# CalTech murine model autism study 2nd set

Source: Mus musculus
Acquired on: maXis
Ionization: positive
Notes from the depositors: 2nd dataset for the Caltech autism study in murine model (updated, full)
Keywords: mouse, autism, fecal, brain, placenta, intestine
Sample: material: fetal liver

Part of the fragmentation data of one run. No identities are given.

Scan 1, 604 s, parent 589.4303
peaks <- data.frame(mz = c(589.433, 587.784, 587.555, 587.387, 586.500, 586.442, 548.328, 503.293, 437.191, 427.827, 427.489, 426.325, 356.829, 121.100),
  intensity = c(100.00, 2.07, 18.84, 3.81, 1.99, 3.18, 2.15, 2.07, 1.99, 1.99, 2.62, 1.91, 1.99, 2.78))

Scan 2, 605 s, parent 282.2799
peaks <- data.frame(mz = c(282.282, 265.257, 247.246, 241.125, 222.234, 170.118, 157.892, 151.027, 149.018, 111.084, 109.101, 105.044, 97.100, 83.086),
  intensity = c(100.00, 14.33, 12.36, 7.59, 7.59, 8.71, 9.83, 7.59, 9.55, 8.99, 16.30, 10.96, 16.02, 12.36))

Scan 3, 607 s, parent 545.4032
peaks <- data.frame(mz = c(545.403, 543.274, 542.345, 507.686, 484.180, 407.123, 339.032, 301.069, 251.083, 246.991, 233.178, 205.065, 184.074, 157.105),
  intensity = c(100.00, 5.21, 6.10, 5.39, 7.90, 6.64, 5.92, 6.29, 5.92, 5.75, 6.64, 5.92, 11.49, 5.92))

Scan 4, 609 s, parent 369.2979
peaks <- data.frame(mz = c(369.296, 367.200, 357.944, 343.205, 333.899, 326.220, 326.100, 325.008, 322.052, 282.282, 228.112, 151.072, 129.010),
  intensity = c(100.00, 15.97, 2.66, 6.46, 3.42, 3.23, 4.56, 2.66, 4.56, 3.42, 2.85, 3.80, 5.89))

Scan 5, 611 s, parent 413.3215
peaks <- data.frame(mz = c(413.325, 394.807, 370.815, 370.240, 352.400, 317.204, 317.012, 273.051, 258.036, 210.049, 184.076, 170.977, 140.006, 96.115),
  intensity = c(100.00, 10.10, 6.73, 8.17, 6.97, 7.45, 7.45, 6.97, 6.01, 6.49, 10.82, 8.17, 6.73, 7.45))

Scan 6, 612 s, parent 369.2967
peaks <- data.frame(mz = c(369.297, 348.854, 343.986, 327.010, 298.812, 275.830, 266.192, 261.107, 241.198, 210.029, 204.890, 184.077, 172.950, 117.962),
  intensity = c(100.00, 9.18, 8.53, 7.87, 11.15, 7.87, 10.16, 8.85, 6.88, 7.54, 6.56, 11.15, 8.20, 7.21))

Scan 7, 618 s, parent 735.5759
peaks <- data.frame(mz = c(735.571, 733.550, 732.547, 381.287, 380.284, 379.283, 184.074),
  intensity = c(3.45, 2.51, 4.54, 2.67, 17.81, 100.00, 38.11))

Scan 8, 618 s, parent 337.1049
peaks <- data.frame(mz = c(337.105, 311.077, 297.107, 296.296, 253.089, 233.082, 213.044, 190.998, 153.985, 130.996, 113.995, 110.972, 97.105, 95.085),
  intensity = c(100.00, 8.27, 9.02, 7.52, 8.27, 7.14, 8.65, 7.14, 9.40, 9.40, 11.65, 10.90, 12.78, 9.02))

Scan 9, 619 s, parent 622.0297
peaks <- data.frame(mz = c(622.032, 620.376, 619.357, 540.006, 455.987, 446.769, 379.280, 351.960, 310.852, 291.027, 247.935, 245.936, 184.073, 104.106),
  intensity = c(100.00, 4.19, 3.98, 10.53, 3.87, 6.34, 3.87, 6.88, 4.30, 3.76, 4.84, 8.28, 4.84, 4.30))

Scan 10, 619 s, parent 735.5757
peaks <- data.frame(mz = c(733.565, 732.558, 694.745, 475.146, 421.997, 380.285, 379.284, 379.210, 266.979, 266.116, 184.073, 184.020, 124.999, 121.938),
  intensity = c(10.25, 10.41, 2.92, 2.55, 2.62, 18.26, 100.00, 3.14, 2.47, 2.40, 58.59, 2.47, 4.64, 3.67))

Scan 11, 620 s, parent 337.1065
peaks <- data.frame(mz = c(337.105, 332.933, 320.954, 294.903, 290.266, 278.249, 238.071, 222.874, 213.038, 210.878, 149.125),
  intensity = c(100.00, 5.50, 3.67, 4.19, 9.95, 6.02, 3.67, 5.50, 10.99, 4.97, 6.54))

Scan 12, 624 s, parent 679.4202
peaks <- data.frame(mz = c(679.419, 677.416, 677.255, 499.003, 470.067, 437.156, 413.223, 379.243, 335.255, 273.031, 229.074, 219.174, 184.074, 138.068),
  intensity = c(100.00, 5.80, 1.63, 1.09, 1.01, 1.09, 1.12, 1.01, 1.20, 1.59, 1.01, 2.28, 11.74, 1.09))

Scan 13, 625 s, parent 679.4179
peaks <- data.frame(mz = c(679.420, 677.403, 677.102, 655.537, 575.787, 549.587, 529.230, 353.259, 250.080, 219.174, 184.073, 172.952, 163.115, 117.092),
  intensity = c(100.00, 4.71, 2.25, 2.25, 2.32, 2.32, 2.18, 2.18, 2.18, 2.32, 11.18, 2.18, 3.44, 2.60))

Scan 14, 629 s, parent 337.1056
peaks <- data.frame(mz = c(337.106, 335.263, 335.209, 317.382, 306.918, 297.055, 279.264, 272.996, 271.063, 250.868, 223.059, 219.246, 189.001),
  intensity = c(100.00, 7.32, 6.10, 4.88, 8.84, 5.79, 6.40, 5.49, 7.01, 5.79, 5.79, 5.79, 5.18))

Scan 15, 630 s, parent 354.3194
peaks <- data.frame(mz = c(354.319, 349.334, 343.287, 332.299, 331.305, 265.275, 264.266, 261.068, 184.073, 162.910, 147.123, 137.136, 115.041, 95.016),
  intensity = c(100.00, 10.63, 30.00, 18.13, 41.55, 12.19, 56.25, 8.44, 47.51, 10.00, 9.69, 10.94, 9.38, 9.38))

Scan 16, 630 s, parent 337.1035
peaks <- data.frame(mz = c(337.105, 334.971, 308.888, 294.891, 290.881, 272.886, 268.186, 242.847, 223.875, 223.107, 178.005, 162.908, 152.073, 110.063),
  intensity = c(100.00, 7.20, 7.92, 9.35, 6.12, 9.35, 9.35, 8.63, 6.12, 12.23, 7.92, 11.15, 8.28, 7.56))

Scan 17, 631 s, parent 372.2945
peaks <- data.frame(mz = c(372.294, 370.306, 354.015, 351.742, 337.197, 296.107, 268.298, 252.845, 212.918, 198.961, 125.001, 97.102, 81.069, 76.019),
  intensity = c(100.00, 12.19, 9.41, 8.01, 13.94, 9.06, 16.03, 13.24, 9.06, 8.01, 8.36, 12.55, 24.39, 9.75))

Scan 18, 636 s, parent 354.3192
peaks <- data.frame(mz = c(354.320, 343.788, 332.291, 331.298, 313.289, 265.272, 264.271, 253.267, 250.121, 212.134, 184.073, 122.033, 113.079, 77.004),
  intensity = c(100.00, 16.15, 21.53, 58.06, 28.47, 15.77, 82.71, 13.46, 14.61, 14.61, 83.06, 14.61, 13.84, 12.70))

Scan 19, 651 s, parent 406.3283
peaks <- data.frame(mz = c(406.327, 398.340, 387.155, 360.324, 358.234, 357.231, 354.810, 338.974, 321.208, 265.269, 223.118, 193.098, 184.076, 81.068),
  intensity = c(100.00, 18.99, 9.69, 18.60, 9.69, 13.95, 10.47, 9.69, 8.92, 9.69, 8.92, 8.53, 41.87, 9.69))

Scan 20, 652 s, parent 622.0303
peaks <- data.frame(mz = c(622.031, 620.423, 619.398, 619.365, 581.417, 540.011, 477.992, 455.981, 331.950, 246.919, 233.178, 175.133, 117.095, 99.080),
  intensity = c(100.00, 6.10, 5.18, 6.21, 4.14, 13.00, 4.37, 4.03, 5.06, 4.83, 6.56, 7.71, 5.29, 4.60))

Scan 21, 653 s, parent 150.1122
peaks <- data.frame(mz = c(150.114, 133.108, 133.030, 132.093, 106.092, 80.944),
  intensity = c(100.00, 11.06, 7.08, 7.52, 9.74, 10.62))

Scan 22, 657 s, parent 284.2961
peaks <- data.frame(mz = c(284.293, 265.248, 261.889, 242.284, 240.272, 228.898, 227.195, 203.888, 195.179, 177.160, 116.109, 115.040, 101.061, 97.069),
  intensity = c(100.00, 17.72, 15.50, 11.08, 12.02, 15.50, 9.49, 8.54, 11.08, 8.54, 9.49, 13.29, 9.49, 9.81))

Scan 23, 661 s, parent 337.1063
peaks <- data.frame(mz = c(337.107, 335.228, 335.184, 333.834, 307.149, 296.292, 294.818, 219.180, 217.983, 206.979, 177.112, 174.985, 167.036, 119.971),
  intensity = c(100.00, 7.24, 7.24, 9.66, 11.04, 5.52, 8.28, 8.28, 7.93, 6.21, 7.24, 6.55, 5.86, 8.28))

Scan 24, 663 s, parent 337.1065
peaks <- data.frame(mz = c(337.105, 331.866, 295.171, 292.856, 290.852, 283.122, 222.912, 211.090, 193.135, 172.088, 161.016, 83.091),
  intensity = c(100.00, 5.47, 6.11, 8.68, 6.11, 9.33, 9.64, 5.79, 8.68, 6.75, 8.36, 10.93))

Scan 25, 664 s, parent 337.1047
peaks <- data.frame(mz = c(335.264, 335.219, 333.870, 311.874, 308.022, 294.898, 291.926, 227.127, 212.863, 138.055),
  intensity = c(55.18, 41.36, 55.18, 65.52, 58.61, 75.88, 96.55, 75.88, 100.00, 93.09))

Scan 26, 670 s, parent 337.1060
peaks <- data.frame(mz = c(337.103, 335.199, 335.150, 323.699, 297.025, 296.315, 290.889, 284.120, 276.169, 251.988, 234.028, 172.094, 151.100, 125.131),
  intensity = c(100.00, 9.59, 8.12, 11.07, 7.01, 7.75, 11.07, 8.86, 8.86, 10.70, 5.91, 7.01, 10.33, 7.75))

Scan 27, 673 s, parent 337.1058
peaks <- data.frame(mz = c(337.105, 329.264, 328.728, 319.298, 310.854, 278.059, 211.215, 203.874, 171.005, 164.019, 157.896, 125.062),
  intensity = c(100.00, 12.23, 14.84, 9.61, 9.61, 9.17, 6.99, 9.61, 7.42, 14.42, 12.23, 7.42))

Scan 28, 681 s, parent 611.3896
peaks <- data.frame(mz = c(611.392, 609.405, 608.907, 608.369, 588.392, 463.488, 316.728, 281.300, 200.115, 184.889, 152.048, 134.958, 115.969, 87.044),
  intensity = c(100.00, 4.53, 18.73, 3.93, 4.43, 4.33, 4.63, 4.63, 4.33, 3.73, 4.43, 3.93, 4.63, 14.50))

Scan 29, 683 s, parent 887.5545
peaks <- data.frame(mz = c(887.559, 630.557, 629.550, 628.541, 627.533, 341.306, 284.001, 283.027, 270.230, 267.279, 241.197, 187.142, 184.073, 109.098),
  intensity = c(5.79, 13.65, 29.69, 39.53, 100.00, 24.89, 7.10, 7.64, 5.35, 6.44, 4.26, 4.69, 5.79, 4.58))

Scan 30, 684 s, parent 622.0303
peaks <- data.frame(mz = c(622.030, 619.365, 540.013, 475.981, 413.967, 371.970, 285.954, 267.946, 245.933, 194.156, 191.845, 188.964, 142.035, 117.090),
  intensity = c(100.00, 10.41, 7.82, 4.00, 3.66, 3.75, 3.16, 3.33, 3.08, 3.16, 3.66, 3.25, 3.00, 3.83))

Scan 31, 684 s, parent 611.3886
peaks <- data.frame(mz = c(611.390, 609.394, 608.914, 589.889, 588.379, 457.161, 428.869, 404.004, 379.279, 341.188, 337.090, 310.313, 279.282, 87.042),
  intensity = c(100.00, 4.26, 13.77, 3.62, 4.89, 3.26, 3.35, 2.72, 2.63, 2.45, 2.90, 2.99, 2.72, 13.05))

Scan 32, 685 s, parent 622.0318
peaks <- data.frame(mz = c(622.031, 619.365, 611.526, 595.811, 539.998, 477.988, 450.426, 413.976, 351.960, 333.009, 331.958, 330.962, 248.981, 78.084),
  intensity = c(100.00, 10.66, 3.50, 3.23, 12.06, 3.76, 4.46, 4.37, 5.25, 3.06, 3.41, 3.15, 3.85, 3.23))

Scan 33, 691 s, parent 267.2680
peaks <- data.frame(mz = c(267.265, 249.239, 238.919, 226.185, 224.077, 209.170, 193.188, 135.000, 119.958, 95.085),
  intensity = c(67.77, 25.42, 57.62, 38.99, 54.25, 40.67, 37.28, 38.99, 33.89, 100.00))

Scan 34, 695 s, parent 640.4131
peaks <- data.frame(mz = c(640.409, 638.433, 637.938, 637.707, 617.437, 616.337, 601.932, 341.194, 258.166, 256.130, 229.150, 157.115, 101.094, 87.044),
  intensity = c(100.00, 9.77, 19.31, 3.49, 2.57, 2.78, 2.49, 3.07, 2.49, 2.14, 3.07, 2.42, 2.57, 9.77))

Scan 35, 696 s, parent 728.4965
peaks <- data.frame(mz = c(728.500, 726.844, 726.711, 726.527, 726.015, 725.509, 627.520, 624.184, 342.322, 341.309, 287.238, 186.123, 184.073, 157.116),
  intensity = c(100.00, 2.75, 3.33, 16.02, 5.87, 4.28, 4.57, 2.75, 2.68, 5.29, 3.12, 2.46, 30.66, 2.39))

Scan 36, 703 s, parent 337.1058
peaks <- data.frame(mz = c(337.102, 326.734, 322.316, 321.319, 308.905, 286.911, 254.290, 244.883, 241.063, 195.069, 135.116, 114.094, 111.083, 83.086),
  intensity = c(100.00, 7.53, 12.05, 8.13, 9.64, 7.23, 7.53, 7.23, 7.23, 9.03, 9.64, 21.39, 8.73, 14.76))

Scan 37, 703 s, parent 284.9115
peaks <- data.frame(mz = c(283.280, 281.897, 266.265, 263.891, 253.919, 242.282, 235.897, 230.874, 227.906, 205.889, 133.970, 111.106, 100.062, 88.074),
  intensity = c(48.29, 48.29, 82.79, 100.00, 41.39, 60.35, 41.39, 39.65, 65.54, 65.54, 41.39, 53.45, 41.39, 58.64))

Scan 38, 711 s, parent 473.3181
peaks <- data.frame(mz = c(473.321, 471.331, 419.266, 418.260, 417.253, 363.207, 362.192, 361.193, 361.120, 305.132, 250.066, 249.070, 242.150, 173.033),
  intensity = c(78.61, 15.76, 5.15, 19.93, 53.22, 4.82, 29.74, 100.00, 7.23, 49.68, 5.30, 83.11, 4.98, 9.33))

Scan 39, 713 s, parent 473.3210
peaks <- data.frame(mz = c(471.327, 417.252, 399.345, 390.745, 362.199, 361.194, 306.981, 306.137, 305.128, 302.791, 253.056, 249.064, 189.007, 162.904),
  intensity = c(40.85, 33.34, 8.83, 8.50, 17.97, 100.00, 16.02, 12.41, 73.22, 10.46, 10.79, 82.98, 9.48, 19.28))

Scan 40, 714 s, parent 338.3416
peaks <- data.frame(mz = c(338.340, 329.248, 321.310, 298.102, 268.267, 254.739, 251.095, 221.187, 148.928, 139.148, 123.117, 97.102, 85.098, 83.086),
  intensity = c(100.00, 29.56, 47.83, 22.61, 26.95, 27.82, 30.43, 29.56, 27.82, 22.61, 27.82, 33.03, 23.48, 35.63))

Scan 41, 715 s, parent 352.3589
peaks <- data.frame(mz = c(352.356, 350.399, 350.338, 350.235, 304.142, 277.135, 265.265, 249.994, 234.183, 226.952, 214.866, 184.056, 168.011, 135.114),
  intensity = c(100.00, 10.16, 5.40, 5.08, 8.25, 7.62, 7.93, 6.67, 7.62, 5.40, 7.30, 4.76, 6.03, 7.30))

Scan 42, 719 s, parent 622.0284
peaks <- data.frame(mz = c(622.030, 619.369, 619.271, 602.589, 540.000, 539.916, 477.987, 415.967, 271.013, 246.920, 239.010, 177.118, 137.107, 87.047),
  intensity = c(100.00, 5.89, 3.90, 5.69, 13.78, 3.30, 3.80, 4.39, 3.20, 4.90, 3.40, 3.20, 6.49, 3.30))

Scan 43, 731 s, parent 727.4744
peaks <- data.frame(mz = c(727.472, 725.506, 724.992, 704.969, 704.466, 686.440, 685.436, 685.332, 627.540, 421.276, 341.306, 269.228, 184.072, 87.044),
  intensity = c(100.00, 13.76, 13.51, 7.18, 6.94, 19.32, 44.48, 2.44, 4.75, 3.45, 6.62, 2.76, 4.14, 12.62))

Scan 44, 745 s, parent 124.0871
peaks <- data.frame(mz = c(124.088, 80.048),
  intensity = c(100.00, 1.62))

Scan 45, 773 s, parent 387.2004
peaks <- data.frame(mz = c(387.200, 385.255, 371.278, 367.325, 341.197, 264.267, 225.041, 218.097, 184.076, 180.018, 149.138, 126.137, 107.088, 80.947),
  intensity = c(100.00, 57.08, 9.34, 9.34, 18.33, 8.65, 7.61, 8.31, 23.18, 11.77, 7.96, 8.65, 10.72, 24.57))

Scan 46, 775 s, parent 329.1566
peaks <- data.frame(mz = c(329.156, 327.374, 327.210, 305.685, 304.920, 300.100, 286.297, 281.906, 271.108, 245.888, 244.826, 237.902, 203.871, 171.106),
  intensity = c(100.00, 19.38, 8.53, 10.08, 26.73, 9.69, 8.92, 18.21, 8.92, 9.30, 12.02, 11.63, 8.53, 10.08))

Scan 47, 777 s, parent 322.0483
peaks <- data.frame(mz = c(322.051, 312.799, 308.032, 307.186, 290.021, 282.313, 282.140, 277.895, 261.010, 215.048, 210.882, 201.013, 163.904, 82.926),
  intensity = c(100.00, 12.15, 40.65, 9.34, 21.03, 9.81, 12.15, 16.82, 10.28, 14.95, 10.75, 18.69, 11.21, 8.88))

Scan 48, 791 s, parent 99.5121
peaks <- data.frame(mz = c(98.002, 97.010, 88.005),
  intensity = c(29.32, 100.00, 43.68))

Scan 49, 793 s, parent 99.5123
peaks <- data.frame(mz = c(98.007, 97.010, 89.001, 78.998),
  intensity = c(81.59, 100.00, 34.20, 34.20))

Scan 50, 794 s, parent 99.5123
peaks <- data.frame(mz = c(98.005, 97.010, 93.947, 90.037, 88.005, 74.939),
  intensity = c(18.53, 100.00, 8.50, 7.34, 80.32, 8.88))

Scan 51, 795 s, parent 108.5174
peaks <- data.frame(mz = c(107.017, 106.023, 98.014, 97.949, 97.007, 96.010, 91.122, 88.003),
  intensity = c(35.42, 14.23, 100.00, 10.27, 20.86, 12.25, 12.59, 11.26))

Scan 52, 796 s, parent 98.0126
peaks <- data.frame(mz = c(96.012, 88.004, 87.012),
  intensity = c(10.75, 100.00, 16.95))

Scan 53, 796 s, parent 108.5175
peaks <- data.frame(mz = c(106.014, 98.013, 97.945, 97.860, 97.016, 96.010, 87.003, 74.934),
  intensity = c(20.45, 100.00, 8.22, 6.45, 8.22, 6.67, 14.44, 5.78))

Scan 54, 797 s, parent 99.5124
peaks <- data.frame(mz = c(98.008, 97.009, 96.967, 92.946, 89.002, 88.004, 78.998, 74.934),
  intensity = c(12.23, 100.00, 4.22, 2.76, 6.70, 22.71, 4.37, 3.35))

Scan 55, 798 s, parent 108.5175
peaks <- data.frame(mz = c(106.016, 98.014, 97.009, 88.004, 76.932),
  intensity = c(33.54, 100.00, 54.25, 99.41, 8.54))

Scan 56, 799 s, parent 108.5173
peaks <- data.frame(mz = c(106.988, 106.013, 103.959, 99.945, 98.013, 97.008, 94.007, 93.908, 88.005, 87.003),
  intensity = c(19.85, 61.08, 8.40, 31.30, 100.00, 43.51, 18.32, 26.71, 38.94, 32.06))

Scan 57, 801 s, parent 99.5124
peaks <- data.frame(mz = c(97.090, 97.030, 97.009, 95.986, 92.944, 88.022, 88.003, 79.015, 79.006, 74.937),
  intensity = c(3.57, 9.11, 100.00, 2.64, 3.96, 6.87, 10.17, 3.57, 3.30, 5.28))

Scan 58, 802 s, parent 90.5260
peaks <- data.frame(mz = c(88.109, 88.023, 87.004, 79.020),
  intensity = c(3.27, 100.00, 24.26, 8.99))

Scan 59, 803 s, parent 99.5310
peaks <- data.frame(mz = c(98.004, 97.010, 96.008, 94.943, 92.988, 89.002, 88.004, 87.004),
  intensity = c(23.11, 100.00, 40.36, 7.93, 8.28, 10.35, 39.31, 51.37))

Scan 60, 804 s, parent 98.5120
peaks <- data.frame(mz = c(97.009, 96.009, 88.004, 87.005, 86.009, 78.998, 77.002),
  intensity = c(25.98, 71.14, 16.02, 100.00, 9.45, 4.72, 6.30))

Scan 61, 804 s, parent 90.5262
peaks <- data.frame(mz = c(88.023, 88.004, 87.004, 82.995, 79.992, 79.019),
  intensity = c(100.00, 26.37, 96.68, 5.77, 9.61, 8.79))

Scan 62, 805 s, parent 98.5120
peaks <- data.frame(mz = c(97.008, 96.008, 89.003, 88.952, 88.006, 87.004, 86.003, 77.997, 75.946, 74.936),
  intensity = c(30.93, 100.00, 8.72, 13.29, 27.66, 96.09, 16.55, 13.07, 2.61, 4.57))

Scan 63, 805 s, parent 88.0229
peaks <- data.frame(mz = c(88.023, 86.007, 78.000),
  intensity = c(59.66, 100.00, 56.15))

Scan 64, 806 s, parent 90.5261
peaks <- data.frame(mz = c(88.023, 87.003, 86.020, 79.019),
  intensity = c(63.09, 100.00, 5.37, 3.36))

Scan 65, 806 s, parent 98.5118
peaks <- data.frame(mz = c(97.010, 96.009, 95.010, 90.946, 88.024, 88.001, 87.004, 86.004, 77.999),
  intensity = c(13.24, 76.42, 6.46, 3.72, 16.32, 5.82, 100.00, 3.23, 8.72))

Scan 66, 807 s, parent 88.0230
peaks <- data.frame(mz = c(86.508),
  intensity = c(100.00))

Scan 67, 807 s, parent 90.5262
peaks <- data.frame(mz = c(89.019, 88.023, 88.006, 87.048, 87.004, 82.009, 79.020, 77.997),
  intensity = c(2.64, 21.36, 7.29, 3.02, 100.00, 3.64, 4.14, 9.05))

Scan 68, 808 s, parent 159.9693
peaks <- data.frame(mz = c(159.972, 150.985, 149.984, 146.960, 141.959, 137.958, 135.970, 133.987, 131.973, 117.981, 115.978, 114.974, 113.965, 97.968),
  intensity = c(100.00, 15.50, 14.76, 19.56, 32.10, 11.07, 13.65, 17.35, 28.05, 11.44, 21.40, 21.03, 73.44, 56.45))

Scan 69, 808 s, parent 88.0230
peaks <- data.frame(mz = c(88.023, 86.005, 84.014),
  intensity = c(28.08, 100.00, 39.32))

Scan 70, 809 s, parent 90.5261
peaks <- data.frame(mz = c(88.023, 88.004, 87.089, 87.004, 79.038, 79.017, 79.000, 77.997),
  intensity = c(27.37, 5.47, 2.35, 100.00, 3.03, 12.41, 3.13, 6.94))

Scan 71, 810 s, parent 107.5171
peaks <- data.frame(mz = c(104.013, 98.953, 95.012, 93.020, 87.004, 86.005, 78.994),
  intensity = c(5.42, 5.42, 39.40, 100.00, 13.79, 56.64, 11.82))

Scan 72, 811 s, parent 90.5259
peaks <- data.frame(mz = c(88.023, 87.004, 79.019, 77.999),
  intensity = c(11.60, 100.00, 6.56, 8.07))

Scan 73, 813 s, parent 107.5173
peaks <- data.frame(mz = c(104.894, 104.036, 104.014, 98.009, 95.051, 95.031, 95.011, 93.020, 86.998, 86.006, 84.014),
  intensity = c(12.35, 18.52, 17.29, 17.90, 11.73, 19.75, 32.71, 100.00, 19.75, 16.66, 40.11))

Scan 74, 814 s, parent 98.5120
peaks <- data.frame(mz = c(97.009, 96.009, 95.014, 90.946, 87.005, 86.004, 82.997, 77.998),
  intensity = c(7.34, 82.67, 4.33, 6.22, 100.00, 3.84, 4.05, 4.68))

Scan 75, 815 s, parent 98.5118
peaks <- data.frame(mz = c(97.008, 96.009, 91.031, 90.948, 88.949, 88.004, 87.004, 86.006, 77.998),
  intensity = c(6.18, 85.64, 3.01, 3.55, 2.31, 4.79, 100.00, 3.98, 5.22))

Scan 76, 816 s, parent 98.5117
peaks <- data.frame(mz = c(96.009, 95.013, 90.947, 88.005, 87.004, 86.007, 77.997),
  intensity = c(100.00, 4.10, 4.47, 3.99, 90.67, 4.26, 7.30))

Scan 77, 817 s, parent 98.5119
peaks <- data.frame(mz = c(97.010, 96.009, 95.012, 88.952, 88.006, 87.004, 86.005, 77.999),
  intensity = c(4.84, 100.00, 8.63, 2.09, 2.14, 94.24, 4.51, 11.16))

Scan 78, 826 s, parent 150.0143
peaks <- data.frame(mz = c(150.014, 146.988, 144.953, 144.003, 136.998, 132.104, 128.027, 127.004, 122.010, 108.958, 106.090, 105.912, 88.074, 86.053),
  intensity = c(100.00, 19.43, 18.70, 17.99, 28.78, 24.46, 38.15, 19.43, 21.58, 15.83, 22.31, 16.55, 22.31, 16.55))

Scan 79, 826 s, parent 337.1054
peaks <- data.frame(mz = c(337.110, 274.866, 269.860, 258.912, 256.998, 240.886, 239.022, 236.953, 219.892, 209.977, 209.858, 167.985, 144.898, 95.080),
  intensity = c(100.00, 11.66, 12.08, 13.75, 11.66, 11.66, 12.50, 13.75, 11.66, 12.08, 14.59, 15.00, 13.75, 13.33))

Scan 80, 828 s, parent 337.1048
peaks <- data.frame(mz = c(337.102, 327.962, 314.789, 295.885, 289.899, 268.924, 226.948, 221.979, 218.889, 164.868, 160.963, 141.948, 116.974, 113.962),
  intensity = c(100.00, 11.82, 12.50, 12.50, 16.55, 10.81, 10.14, 10.81, 10.14, 10.14, 17.57, 13.17, 13.17, 11.49))

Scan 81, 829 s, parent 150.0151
peaks <- data.frame(mz = c(150.012, 146.998, 140.944, 132.100, 132.000, 131.929, 131.898, 130.968, 125.992, 122.018, 121.966, 112.025, 89.012, 84.957),
  intensity = c(100.00, 38.29, 38.29, 26.60, 55.33, 54.24, 27.66, 26.60, 42.57, 28.72, 25.53, 47.86, 30.86, 28.72))

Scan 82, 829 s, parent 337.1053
peaks <- data.frame(mz = c(337.106, 319.873, 315.870, 311.166, 299.956, 285.104, 274.888, 273.864, 271.121, 255.894, 252.948, 252.896, 243.965, 177.043),
  intensity = c(100.00, 12.19, 9.06, 9.38, 13.12, 9.69, 9.06, 8.75, 10.31, 9.69, 10.63, 11.56, 9.38, 8.75))

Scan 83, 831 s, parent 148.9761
peaks <- data.frame(mz = c(147.029, 140.949, 132.973, 132.103, 132.001, 131.926, 112.951, 112.079, 109.065, 90.905, 89.064),
  intensity = c(61.52, 32.69, 53.86, 100.00, 63.48, 34.62, 42.31, 65.38, 42.31, 48.07, 57.71))

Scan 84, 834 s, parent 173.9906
peaks <- data.frame(mz = c(167.950, 151.940, 150.014, 149.939, 149.912, 148.978, 144.980, 137.021, 133.929, 132.000, 131.928, 130.997, 122.022, 84.958),
  intensity = c(29.59, 16.80, 100.00, 66.02, 12.40, 26.00, 16.00, 12.81, 22.40, 12.40, 35.60, 13.20, 19.60, 15.20))

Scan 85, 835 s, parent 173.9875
peaks <- data.frame(mz = c(167.951, 165.008, 151.939, 150.015, 149.987, 149.964, 149.939, 148.980, 133.928, 132.004, 131.970, 131.928, 122.019, 90.903),
  intensity = c(9.19, 8.16, 16.83, 100.00, 10.97, 8.16, 33.94, 10.97, 8.93, 24.23, 8.42, 28.83, 12.50, 18.12))

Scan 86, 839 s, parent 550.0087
peaks <- data.frame(mz = c(545.951, 538.506, 527.497, 526.993, 526.506, 506.797, 488.140, 423.277, 411.937, 352.843, 350.796, 302.801, 133.970, 115.965),
  intensity = c(24.74, 30.66, 20.56, 100.00, 15.67, 12.55, 18.12, 15.67, 11.85, 12.55, 11.85, 11.50, 19.86, 18.47))

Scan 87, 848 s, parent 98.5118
peaks <- data.frame(mz = c(96.009, 95.005, 90.950, 87.004),
  intensity = c(100.00, 8.83, 12.01, 62.55))

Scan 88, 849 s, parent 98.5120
peaks <- data.frame(mz = c(97.005, 96.010, 95.992, 95.012, 87.071, 87.004, 86.002),
  intensity = c(7.14, 72.17, 9.36, 6.65, 7.14, 100.00, 6.16))

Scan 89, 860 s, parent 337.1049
peaks <- data.frame(mz = c(337.109, 335.160, 319.975, 318.323, 317.067, 293.041, 291.903, 283.895, 248.899, 246.842, 243.849, 228.983, 226.981, 216.981),
  intensity = c(100.00, 6.17, 10.03, 5.65, 8.74, 6.17, 6.43, 5.91, 7.97, 5.91, 5.91, 6.43, 6.43, 7.71))

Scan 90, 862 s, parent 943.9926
peaks <- data.frame(mz = c(943.992, 873.295, 856.789, 810.432, 793.550, 755.386, 748.352, 699.281, 678.675, 569.259, 568.451, 540.512, 212.928, 82.943),
  intensity = c(100.00, 12.50, 12.04, 18.52, 10.65, 12.04, 12.96, 14.36, 10.65, 10.65, 13.89, 12.04, 12.96, 12.04))

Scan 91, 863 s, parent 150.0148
peaks <- data.frame(mz = c(150.012, 147.030, 146.972, 140.947, 132.934, 132.829, 132.107, 131.998, 131.084, 128.022, 127.038, 124.035, 114.089, 113.965),
  intensity = c(100.00, 16.88, 13.13, 16.88, 11.88, 7.50, 9.38, 15.01, 11.88, 28.76, 18.75, 12.50, 14.38, 15.01))
